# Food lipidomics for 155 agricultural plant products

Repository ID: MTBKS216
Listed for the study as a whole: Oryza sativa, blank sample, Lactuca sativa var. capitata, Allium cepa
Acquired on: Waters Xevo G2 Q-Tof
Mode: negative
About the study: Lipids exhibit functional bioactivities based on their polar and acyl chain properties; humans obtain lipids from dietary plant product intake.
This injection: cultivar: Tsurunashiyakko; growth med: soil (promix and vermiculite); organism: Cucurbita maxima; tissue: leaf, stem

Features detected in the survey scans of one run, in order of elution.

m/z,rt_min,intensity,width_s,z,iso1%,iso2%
692.435,11.93,3.7e2,2,-,-,-
691.442,11.93,7.4e2,3,-,-,-
737.422,11.94,2.3e2,1,-,-,-
146.966,11.94,2.8e2,2,-,-,-
181.943,11.94,2.2e2,2,-,-,-
130.038,11.94,2.0e2,1,-,-,-
197.810,11.95,4.8e2,3,-,-,-
138.018,11.95,2.9e2,1,-,-,-
187.941,11.96,4.7e2,1,-,-,-
694.441,11.96,4.6e2,2,-,-,-
937.529,11.96,2.9e2,3,-,-,-
485.282,11.96,3.4e2,3,-,-,-
670.451,11.97,6.9e2,3,-,-,-
494.100,11.97,1.9e2,2,-,-,-
692.434,11.98,3.0e2,3,-,-,-
322.717,11.98,3.0e2,1,-,-,-
791.363,11.98,5.5e2,1,-,-,-
123.058,11.98,3.3e2,3,-,-,-
754.430,11.99,3.5e2,2,-,-,-
199.804,12.00,2.9e2,2,-,-,-
695.468,12.00,5.0e2,3,-,-,-
157.932,12.00,2.8e2,2,-,-,-
951.513,12.00,2.8e2,2,-,-,-
673.493,12.01,3.6e2,1,-,-,-
158.972,12.02,4.6e2,1,-,-,-
789.387,12.02,2.1e2,2,-,-,-
150.066,12.03,2.0e2,4,-,-,-
125.033,12.03,1.9e2,3,-,-,-
697.469,12.03,2.5e2,2,-,-,-
697.480,12.03,3.4e2,4,1,46,-
137.037,12.03,2.6e2,2,-,-,-
197.807,12.04,3.8e2,5,-,-,-
324.716,12.05,2.2e2,1,-,-,-
672.462,12.05,3.5e2,2,-,-,-
231.930,12.05,2.0e2,4,-,-,-
142.885,12.06,3.4e2,4,-,-,-
142.881,12.06,2.9e2,4,-,-,-
130.041,12.06,2.4e2,2,-,-,-
698.474,12.06,2.2e2,2,-,-,-
695.471,12.07,5.3e2,3,-,-,-
